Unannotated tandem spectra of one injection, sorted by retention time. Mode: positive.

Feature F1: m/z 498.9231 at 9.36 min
90.976 11
131.070 9
158.963 100
159.958 5
226.952 40
227.279 3
228.132 5
235.122 8
263.131 5
268.873 6
279.091 9
281.133 5
295.090 10
295.148 7
295.172 4
298.921 6
317.837 8
341.307 9
370.247 7
377.300 9
386.232 5
426.326 5
433.055 6
469.240 5
469.335 4
496.310 8
496.350 8
497.321 11
497.352 8

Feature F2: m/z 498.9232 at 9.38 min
90.977 12
123.042 10
135.050 12
140.963 12
142.969 17
158.962 100
162.051 16
226.949 57
236.060 11
251.117 15
252.873 8
317.146 11
325.120 15
354.106 12
393.284 8
394.299 11
400.783 8
427.346 10
433.017 8
443.349 12
456.328 12
496.825 11
497.224 6

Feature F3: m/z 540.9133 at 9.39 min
124.932 8
129.992 9
132.994 16
133.982 12
158.965 17
200.951 100
223.095 14
224.118 12
226.880 9
226.940 11
252.876 16
267.153 10
268.860 5
270.985 4
286.305 11
289.155 11
310.938 10
330.891 12
336.927 7
337.984 11
472.834 13
478.224 11
482.267 12
505.302 15
538.211 10
539.338 9

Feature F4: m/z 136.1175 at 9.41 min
91.050 9
94.074 6
102.046 6
106.065 31
107.071 7
108.074 9
115.054 7
118.062 6
119.087 9
119.126 9
120.081 56
121.088 100
122.078 5
122.094 6
123.084 8
132.079 7
134.095 50

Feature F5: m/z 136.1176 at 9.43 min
93.068 7
103.053 9
104.051 8
106.066 37
107.069 7
109.078 7
118.065 12
119.083 7
120.080 77
120.104 6
120.124 3
121.087 100
122.090 21
122.841 4
122.976 5
123.084 8
124.075 14
125.081 7
134.096 41

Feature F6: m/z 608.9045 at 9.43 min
122.954 13
129.985 11
132.986 7
134.997 10
158.961 16
184.889 7
197.972 7
200.954 100
202.951 16
226.948 16
235.138 8
242.947 7
243.950 6
265.962 11
268.966 15
270.981 8
311.937 8
328.092 10
335.203 9
336.924 16
359.222 8
382.834 7
388.866 7
393.301 8
399.148 8
404.910 9
430.926 7
493.208 7
516.785 7
527.380 7
573.350 12
589.212 9
593.297 7
606.874 7
606.928 7
607.367 10

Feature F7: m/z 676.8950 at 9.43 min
135.003 14
158.963 12
174.935 11
200.952 100
202.877 20
216.929 19
226.950 21
228.972 16
237.141 15
243.941 12
265.967 17
270.989 12
309.163 11
336.932 26
337.104 14
393.289 13
404.923 15
421.149 17
430.926 11
432.381 14
439.236 13
442.864 17
452.850 14
462.883 11
472.905 12
505.344 12
514.895 26
517.414 13
541.273 14
552.793 12
607.492 12
608.410 14
622.808 14
634.815 12
673.478 13
674.566 19

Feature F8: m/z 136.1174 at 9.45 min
91.055 4
92.049 6
94.060 5
95.086 8
103.036 3
105.054 3
106.065 25
107.072 9
108.074 4
115.059 4
118.017 5
119.071 5
120.081 40
121.089 100
122.095 19
123.084 4
134.098 23

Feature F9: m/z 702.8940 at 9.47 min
90.979 8
158.965 16
197.071 7
219.209 8
226.871 6
226.952 100
227.955 16
228.291 5
236.072 6
249.184 9
261.182 10
294.950 6
306.135 7
321.192 8
340.223 6
351.183 11
354.248 8
362.927 37
363.284 9
381.292 10
389.850 6
393.316 6
427.112 8
430.910 13
459.813 6
480.818 8
499.263 8
515.830 6
524.850 10
566.815 6
571.301 7
579.862 6
622.956 11
634.854 7
699.567 9
701.379 10

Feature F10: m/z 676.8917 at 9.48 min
132.984 18
165.083 13
200.952 100
226.953 19
233.113 13
252.886 13
264.932 17
265.970 16
268.945 15
270.979 18
310.156 11
315.196 13
320.875 14
336.840 11
336.930 20
337.340 11
337.933 14
338.973 13
340.888 11
363.948 13
368.301 18
368.897 17
378.902 14
404.919 13
430.916 13
443.303 14
446.910 13
459.847 11
472.973 13
477.233 17
488.406 16
498.925 13
514.908 12
545.438 14
608.546 11
631.774 11

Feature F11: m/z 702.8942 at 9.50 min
137.056 6
158.964 22
225.079 6
226.952 100
227.951 9
265.098 9
294.941 24
296.936 7
310.928 6
325.081 7
326.906 6
327.090 7
329.235 9
361.265 7
362.930 35
363.114 6
363.140 10
363.353 7
364.226 8
365.134 6
367.126 8
374.954 7
379.166 7
405.323 6
430.922 13
441.299 7
443.412 9
473.289 7
474.884 6
504.851 8
509.274 10
519.865 6
582.780 7
657.401 6
661.802 7
702.888 10

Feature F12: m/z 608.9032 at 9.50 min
135.004 6
155.070 5
158.963 14
184.883 7
200.952 100
200.979 8
201.953 8
221.152 6
226.951 7
249.161 7
250.166 6
253.178 5
268.932 5
272.088 7
272.909 6
294.944 6
309.145 7
336.926 24
349.113 5
351.180 6
352.935 9
356.819 5
379.913 6
394.292 6
395.158 7
403.922 9
405.932 7
435.253 6
483.423 6
493.252 6
510.384 5
520.315 5
540.786 5
573.282 5
605.413 5
606.417 7

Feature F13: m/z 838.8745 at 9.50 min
135.002 15
158.962 44
200.951 9
203.132 20
219.132 20
226.953 46
227.946 10
268.929 9
271.976 10
295.946 9
326.896 14
362.926 50
421.904 11
430.912 100
431.942 16
433.921 16
450.346 10
498.908 22
541.893 12
542.380 15
549.438 14
566.247 18
566.892 25
573.864 12
589.763 13
621.879 10
623.389 11
634.113 10
634.875 15
636.355 12
666.839 12
695.111 11
739.447 17
760.851 11
774.765 14
796.817 12

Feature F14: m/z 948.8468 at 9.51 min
158.962 18
200.957 14
226.951 100
257.104 15
267.205 23
270.976 14
333.946 13
362.932 22
404.923 14
406.951 21
430.911 26
443.928 12
472.905 12
475.939 14
476.920 14
499.909 14
511.266 16
518.025 13
530.978 15
531.203 15
541.903 17
573.864 15
596.884 13
604.791 11
605.903 14
607.393 13
608.883 11
613.264 12
619.286 19
676.885 12
701.754 13
741.895 11
744.874 13
746.820 12
780.653 12
880.836 11

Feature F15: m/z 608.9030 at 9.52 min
135.000 6
158.965 17
200.953 100
201.954 9
226.953 16
227.949 7
249.156 6
249.181 6
250.881 8
266.981 9
268.935 6
270.972 7
270.985 5
287.088 6
307.192 6
311.929 8
317.121 8
318.921 8
321.199 6
336.922 18
360.868 6
361.867 8
400.234 8
406.887 6
427.050 8
449.307 5
475.413 9
490.837 6
523.242 6
545.903 7
549.466 6
551.282 6
570.351 6
575.505 6
576.895 6
606.428 6

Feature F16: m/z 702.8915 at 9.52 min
134.016 10
153.055 8
158.964 9
175.030 8
217.101 8
225.946 8
226.952 100
227.950 18
243.950 7
294.940 31
297.945 7
306.899 7
362.860 11
362.930 18
363.356 6
365.872 7
371.194 7
394.849 10
406.951 7
414.262 8
430.913 13
446.910 11
454.919 8
456.138 10
464.884 7
502.887 8
545.448 7
547.248 7
547.471 10
553.411 7
574.856 9
654.837 7
688.776 9
690.716 7
700.463 8
700.553 7

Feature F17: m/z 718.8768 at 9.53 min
90.973 26
106.951 33
123.075 28
200.950 38
216.920 21
226.951 100
227.955 23
242.928 20
243.936 31
267.124 24
270.986 23
309.989 23
310.931 35
311.915 25
312.957 21
325.171 19
328.914 23
352.857 19
362.936 23
378.916 40
379.162 20
380.846 22
380.947 24
389.222 21
400.776 23
417.945 22
421.267 21
431.913 21
474.945 22
509.297 20
514.883 21
531.891 32
592.816 24
612.480 20
624.821 28
705.301 20

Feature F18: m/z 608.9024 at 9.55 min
90.977 12
137.107 12
158.961 11
200.951 48
226.956 15
235.141 11
242.932 10
249.188 11
250.163 12
265.967 10
266.130 10
268.935 12
270.969 9
335.957 8
336.924 100
336.983 9
337.924 18
338.929 11
338.966 9
343.193 9
349.266 9
356.327 9
401.951 9
404.917 51
405.924 11
406.839 15
413.291 10
458.841 12
472.900 9
474.936 11
540.301 10
540.916 12
544.779 9
576.403 12
606.354 9
607.382 11

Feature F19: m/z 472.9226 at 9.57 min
135.005 13
157.037 6
169.058 12
200.951 100
202.954 9
209.084 11
226.952 11
227.949 12
249.157 14
270.979 29
272.926 9
290.074 14
294.951 6
305.180 19
319.202 11
336.921 19
359.887 11
362.914 16
366.890 10
380.870 4
383.204 9
383.255 9
401.857 6
453.211 9
469.381 5
471.211 6
471.334 26
471.369 7

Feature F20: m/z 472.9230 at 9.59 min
90.978 41
135.005 37
158.971 33
164.938 35
200.953 100
226.950 32
312.880 43
336.097 38
356.261 23
358.910 43
382.196 28
388.219 40
434.301 29
438.075 18
470.382 20
470.434 44
471.314 37
471.340 32

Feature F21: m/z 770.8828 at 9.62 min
132.982 14
158.960 13
200.955 16
217.082 12
226.953 100
227.124 11
242.935 10
243.935 12
280.894 15
294.939 23
319.224 14
329.265 11
351.185 11
362.931 46
363.946 14
365.923 10
365.976 10
379.276 12
387.196 10
392.312 10
412.863 11
430.912 25
430.976 12
431.921 10
434.889 11
437.874 13
456.844 15
498.905 11
521.834 11
542.878 9
625.873 10
630.797 10
634.877 9
684.846 11
703.861 12
749.947 16

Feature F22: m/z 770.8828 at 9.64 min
158.964 28
192.920 15
197.978 19
226.951 100
227.951 16
228.984 14
239.957 14
249.072 17
280.906 27
294.936 25
298.135 17
327.148 15
336.932 13
353.273 12
362.861 15
362.932 62
364.918 12
395.895 18
413.272 15
414.280 15
420.876 13
424.333 15
430.912 63
453.151 12
496.853 17
498.909 13
501.995 16
549.986 12
557.446 13
615.836 13
631.366 12
634.902 15
639.327 15
692.869 14
698.485 13
705.562 18

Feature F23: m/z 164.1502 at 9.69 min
106.066 9
110.067 10
119.061 6
120.082 7
120.104 4
121.085 11
122.094 9
132.086 9
133.079 8
134.096 53
134.136 15
134.909 4
135.104 100
136.104 10
136.135 7
146.094 7
148.112 18
149.119 17
151.101 3

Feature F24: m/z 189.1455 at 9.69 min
100.956 21
132.926 12
134.097 100
135.098 43
144.090 15
145.090 17
148.111 12
149.116 19
158.083 12
160.079 13
160.109 27
162.125 9
173.108 11
174.110 14
175.140 14

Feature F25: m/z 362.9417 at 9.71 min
90.975 26
102.954 25
129.985 25
158.860 15
158.963 100
159.136 20
159.177 14
159.969 29
181.168 20
225.112 28
226.955 30
230.063 18
231.064 13
233.061 25
242.049 26
353.998 9

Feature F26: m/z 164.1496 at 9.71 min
103.057 9
105.054 10
106.052 4
106.068 12
119.070 9
120.079 16
121.092 15
123.104 11
133.081 10
134.097 94
135.103 100
136.026 7
136.082 5
136.108 25
137.010 8
146.095 18
148.080 11
148.112 15
149.075 6
149.118 39
149.167 3
162.128 8

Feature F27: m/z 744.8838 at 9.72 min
106.950 12
226.957 23
238.111 15
265.951 11
270.976 18
283.120 12
294.941 14
297.987 17
336.924 32
337.930 13
338.985 13
345.157 14
362.933 15
401.933 12
404.919 31
406.923 11
406.956 15
469.909 16
472.906 100
474.940 24
498.922 20
539.927 15
540.792 15
540.894 29
541.885 14
566.892 14
578.872 14
597.770 14
608.882 32
630.831 12
634.856 13
650.785 12
655.144 12
678.884 18
740.861 13
741.473 13

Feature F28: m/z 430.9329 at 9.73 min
90.979 10
158.963 100
159.124 4
159.966 11
160.891 5
226.954 28
227.961 12
272.906 8
291.223 5
308.107 8
311.297 9
311.315 8
315.165 6
343.193 7
370.194 6
373.229 8
413.214 8
423.259 11
429.221 4
429.329 8

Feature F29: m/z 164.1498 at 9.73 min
91.055 9
92.049 5
104.055 8
106.064 7
107.073 3
108.080 7
110.059 7
115.054 7
118.058 6
119.055 5
120.081 13
121.089 12
130.065 5
133.080 7
134.097 50
135.103 100
136.105 10
146.095 16
147.082 6
148.113 12
149.120 25
162.124 8

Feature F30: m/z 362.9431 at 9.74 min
104.968 17
111.080 14
123.046 7
136.119 10
148.109 13
158.963 100
159.966 16
162.937 13
179.146 17
204.858 11
226.947 20
227.012 11
232.063 8
298.967 11
342.356 15
357.105 6
361.175 10
361.246 16

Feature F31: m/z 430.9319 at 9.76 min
90.976 11
150.124 10
158.964 100
159.043 6
159.971 10
160.969 9
161.019 8
209.072 9
226.949 16
227.879 9
227.954 5
231.102 8
290.147 6
294.127 6
311.291 13
312.323 12
319.191 8
325.156 6
429.228 7
429.360 10

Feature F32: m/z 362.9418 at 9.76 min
90.975 24
104.964 20
136.881 21
158.963 100
159.973 25
160.969 24
178.911 19
212.905 8
214.021 33
226.956 64
227.957 23
232.056 26
246.184 10
258.113 12
274.255 8
291.141 16
346.196 12
361.242 23

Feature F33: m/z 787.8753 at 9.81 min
88.965 14
203.127 14
226.953 100
243.943 17
294.940 21
310.927 13
311.935 14
336.943 17
362.928 12
378.823 13
378.919 52
379.930 14
380.952 15
394.298 18
395.904 12
405.300 13
427.283 14
430.944 13
436.128 17
443.201 15
443.301 12
446.912 21
447.903 11
448.911 17
455.311 11
473.287 12
500.895 11
515.882 13
530.858 15
547.288 11
582.871 11
650.929 17
703.841 13
721.624 12
722.356 12
725.516 13

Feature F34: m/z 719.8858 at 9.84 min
107.966 18
134.997 16
175.038 16
200.949 23
226.951 100
227.042 16
229.954 16
235.129 21
242.921 26
242.947 38
243.943 16
301.211 15
309.881 14
310.921 16
311.947 14
312.837 23
312.890 17
334.856 16
339.043 18
351.139 15
352.909 21
356.722 19
361.250 15
378.921 29
379.182 14
381.297 15
389.199 19
393.206 16
400.939 19
404.904 17
446.914 17
514.882 15
519.358 16
534.879 17
649.552 14
663.847 15

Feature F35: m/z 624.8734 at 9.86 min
123.044 12
129.992 18
174.948 12
200.954 44
216.921 18
217.949 23
218.918 12
226.948 100
227.957 18
257.065 11
257.116 17
263.163 12
265.966 11
266.980 15
280.889 14
295.148 16
298.908 11
303.907 12
326.895 16
339.339 13
340.359 14
352.934 18
354.893 16
357.018 11
382.836 14
395.204 18
404.921 14
448.290 11
465.836 16
495.246 15
555.256 16
562.440 13
567.297 15
581.458 11
621.386 16
622.427 16

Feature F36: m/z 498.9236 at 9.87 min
158.964 93
159.969 12
160.969 4
161.037 5
162.944 5
176.971 6
193.082 7
199.090 5
200.948 4
208.948 8
226.951 42
227.105 3
227.958 10
228.066 5
229.083 3
230.933 5
251.092 7
251.151 4
264.155 5
275.909 6
294.940 8
298.915 6
311.188 4
362.927 7
365.141 8
383.234 5
385.247 4
422.198 7
463.327 9
480.316 4
481.446 5
497.397 100

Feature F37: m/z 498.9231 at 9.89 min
90.974 12
123.035 2
158.963 100
159.961 6
160.962 3
173.024 6
195.101 6
200.951 6
221.114 6
224.936 4
226.952 55
229.825 4
230.933 7
238.141 6
266.136 5
270.917 8
294.865 6
294.934 4
325.260 5
363.144 5
365.750 2
371.252 5
389.863 7
455.309 5
456.316 4
463.272 5
492.086 3
496.333 5
496.377 4
497.287 5
497.398 96

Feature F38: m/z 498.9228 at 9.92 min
158.965 100
159.935 6
159.968 10
159.998 4
160.838 3
160.969 14
160.994 9
161.017 7
163.069 6
172.117 10
226.953 69
227.966 6
232.906 11
237.113 8
252.878 10
253.893 6
295.084 10
298.911 9
301.135 6
328.073 4
362.905 7
366.896 6
367.228 5
367.904 9
418.807 3
451.385 6
454.303 7
471.291 5
480.831 3
497.197 6
497.268 10
497.391 26

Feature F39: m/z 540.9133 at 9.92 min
129.984 12
132.993 12
135.001 21
136.003 13
155.105 9
157.129 10
158.964 8
163.107 11
173.026 11
180.154 9
200.952 100
201.953 6
226.952 13
231.935 10
242.934 7
256.261 13
271.985 13
284.880 13
330.887 8
335.176 11
336.917 10
352.860 8
370.876 11
385.177 6
394.212 13
405.298 7
414.837 16
455.831 10
477.302 8
489.841 8
499.285 12
510.361 12
514.222 6
537.343 10
538.585 7
539.273 8

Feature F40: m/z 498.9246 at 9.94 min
55.969 11
90.975 8
140.075 11
144.001 10
158.935 3
158.962 100
160.969 3
173.073 9
178.913 6
179.065 6
181.092 10
224.941 15
226.952 60
228.959 9
231.102 3
249.105 6
270.893 6
277.186 9
296.120 7
320.867 7
327.222 5
334.862 7
347.875 4
361.340 7
364.836 4
365.144 10
376.198 8
421.168 3
428.251 7
457.361 5
460.290 8
462.256 6
481.458 8
496.380 10
497.315 9
497.389 9

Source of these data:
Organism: Acropora yongei
Mass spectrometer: maXis
Sample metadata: method: C18 UPLC, positive ESI, maXis Q-TOF; material: coral tissue extract; extract: 70% methanol
Title: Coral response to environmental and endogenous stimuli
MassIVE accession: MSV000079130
